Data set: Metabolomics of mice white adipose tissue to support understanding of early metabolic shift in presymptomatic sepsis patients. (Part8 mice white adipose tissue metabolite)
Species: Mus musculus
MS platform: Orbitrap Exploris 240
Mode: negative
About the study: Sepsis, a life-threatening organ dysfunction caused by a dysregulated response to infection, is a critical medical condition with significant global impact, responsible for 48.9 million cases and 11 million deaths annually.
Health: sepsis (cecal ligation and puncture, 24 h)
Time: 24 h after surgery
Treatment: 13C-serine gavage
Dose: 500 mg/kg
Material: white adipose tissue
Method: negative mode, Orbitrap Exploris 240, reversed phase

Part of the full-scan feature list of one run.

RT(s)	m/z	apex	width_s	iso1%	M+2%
2	334.824	1.4e5	9	-	-
3	347.832	1.3e5	6	-	-
3	349.829	9.4e4	7	-	-
3	226.900	5.7e4	23	-	-
4	133.907	9.3e4	5	-	-
4	185.947	3.6e4	13	-	-
4	468.817	3.1e4	11	-	-
5	169.925	1.5e5	8	-	-
5	150.983	1.2e5	24	-	-
5	219.952	7.6e4	12	-	-
5	351.827	7.0e4	8	-	-
5	143.935	1.4e5	62	-	-
5	91.912	1.0e5	62	-	-
5	234.924	6.9e4	10	-	-
6	232.931	6.5e4	59	-	-
7	182.897	1.1e5	30	-	-
7	133.907	9.9e4	11	-	-
7	342.833	3.4e4	21	-	-
7	451.808	3.1e4	11	-	-
7	348.859	2.0e5	58	-	-
7	554.720	1.1e5	8	23	39
7	274.859	8.1e4	58	-	-
7	184.957	7.0e4	18	-	-
7	262.858	5.4e4	12	-	-
7	525.808	4.7e4	9	-	-
7	321.872	4.5e4	9	-	-
7	316.870	3.8e4	15	-	-
7	123.911	3.6e4	16	-	-
8	465.787	1.8e5	12	33	13
8	494.790	1.3e5	11	27	38
8	334.864	8.8e4	11	-	-
8	482.790	8.4e4	11	32	76
8	362.875	7.4e4	57	35	-
8	408.789	5.4e4	10	-	-
9	511.793	2.0e5	12	21	-
9	144.943	1.4e5	17	-	-
9	330.887	9.4e4	15	-	-
9	188.933	8.9e4	18	-	-
9	611.717	5.9e4	9	33	42
9	263.866	4.7e4	57	-	-
